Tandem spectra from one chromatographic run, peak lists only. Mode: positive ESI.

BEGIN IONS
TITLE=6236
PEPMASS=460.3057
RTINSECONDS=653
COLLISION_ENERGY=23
52.244 91
65.744 88
73.165 84
73.518 97
88.604 100
111.262 79
125.635 95
132.482 80
185.948 89
190.517 94
227.489 92
333.400 88
421.798 85
END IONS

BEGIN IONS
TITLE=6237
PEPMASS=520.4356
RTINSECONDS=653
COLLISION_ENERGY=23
70.087 85
177.798 93
228.828 85
289.354 100
END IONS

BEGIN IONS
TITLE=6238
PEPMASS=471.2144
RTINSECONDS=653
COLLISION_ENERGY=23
63.013 4
116.127 4
237.134 7
326.740 4
405.321 6
463.481 4
471.214 100
END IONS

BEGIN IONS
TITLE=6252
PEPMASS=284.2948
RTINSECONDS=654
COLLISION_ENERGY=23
284.295 100
END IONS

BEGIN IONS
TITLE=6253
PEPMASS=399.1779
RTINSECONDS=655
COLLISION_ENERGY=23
116.107 1
134.118 2
380.351 1
381.355 1
399.178 100
END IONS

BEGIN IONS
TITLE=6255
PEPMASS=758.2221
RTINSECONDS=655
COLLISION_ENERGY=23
149.045 8
167.055 6
184.073 57
221.085 16
225.044 10
239.095 17
281.051 38
295.103 7
299.061 100
314.391 4
341.019 11
355.070 46
359.028 33
415.037 44
429.088 56
503.107 62
END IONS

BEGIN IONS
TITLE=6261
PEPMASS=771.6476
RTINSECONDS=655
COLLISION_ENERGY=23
184.074 1
454.874 1
515.408 2
543.438 2
550.665 1
586.799 1
586.861 1
607.297 1
711.257 1
771.647 100
END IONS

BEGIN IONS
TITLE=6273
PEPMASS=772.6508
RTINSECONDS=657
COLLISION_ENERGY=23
84.071 1
184.073 4
191.956 1
221.084 2
239.096 2
369.121 1
540.271 1
610.737 1
723.763 1
743.383 1
772.650 100
END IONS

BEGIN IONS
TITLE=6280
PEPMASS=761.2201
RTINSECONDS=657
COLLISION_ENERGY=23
184.073 100
299.062 5
END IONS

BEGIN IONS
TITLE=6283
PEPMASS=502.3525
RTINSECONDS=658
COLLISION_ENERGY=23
191.175 27
281.051 34
282.153 29
299.062 100
326.884 30
366.236 25
386.118 33
415.036 30
END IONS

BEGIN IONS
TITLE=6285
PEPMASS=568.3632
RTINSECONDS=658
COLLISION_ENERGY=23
86.966 64
124.009 63
170.065 54
179.136 56
181.112 54
181.154 52
197.131 51
202.066 100
376.928 55
560.771 61
END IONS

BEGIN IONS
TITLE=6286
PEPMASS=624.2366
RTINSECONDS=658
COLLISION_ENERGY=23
78.961 90
81.934 92
110.111 90
274.824 99
343.320 100
END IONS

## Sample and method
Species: Homo sapiens
Acquired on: Thermo Orbitrap Exploris 240
Treatment: mock infection
Time: 72 hours post infection
Material: cultured fibroblast cells
Strain: HFF-hTERT fibroblasts
This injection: chromatography: Reversed phase; Phenomenex Kinetex C18 (100 x 2.1mm,2.6um); infection status: Uninfected
Study: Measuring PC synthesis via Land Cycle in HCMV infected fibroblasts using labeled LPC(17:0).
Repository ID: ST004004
